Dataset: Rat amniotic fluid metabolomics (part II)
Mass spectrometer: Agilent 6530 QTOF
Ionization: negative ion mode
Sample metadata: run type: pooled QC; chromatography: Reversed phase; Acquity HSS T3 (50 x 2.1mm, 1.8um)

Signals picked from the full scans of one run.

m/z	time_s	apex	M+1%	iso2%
512.267	927	1.8e3	-	-
313.119	928	3.6e3	20	-
207.931	928	1.8e3	-	-
152.979	928	1.3e3	-	-
146.936	929	1.1e3	-	-
173.118	929	9.8e2	-	-
265.851	930	1.7e3	-	-
235.924	932	1.3e3	-	-
249.113	934	2.2e3	-	-
300.904	934	1.1e3	-	-
217.865	937	1.1e3	-	-
119.908	937	1.0e3	-	-
267.848	938	1.3e3	-	-
146.938	939	1.3e3	-	-
239.080	941	9.8e2	-	-
134.891	941	1.1e3	-	-
582.271	941	9.5e2	-	-
173.926	942	1.4e3	-	-
255.822	942	1.2e3	-	-
246.075	942	1.1e3	28	-
516.287	943	9.6e2	-	-
248.961	944	2.2e3	-	-
239.904	944	1.0e3	-	-
134.865	945	2.3e3	-	-
225.065	946	2.3e3	-	-
219.847	946	1.7e3	-	-
230.956	946	1.3e3	-	-
146.938	947	1.1e3	-	-
160.842	947	1.8e3	-	-
391.070	948	1.9e3	30	-
397.088	948	1.9e3	-	-
217.866	949	9.9e2	-	-
459.060	949	9.4e2	-	-
221.845	950	1.1e3	-	-
310.163	951	1.6e3	-	-
512.268	952	3.8e3	32	-
331.156	953	4.1e3	17	-
134.889	953	1.3e3	-	-
293.138	953	9.9e2	-	-
217.863	954	9.5e2	-	-
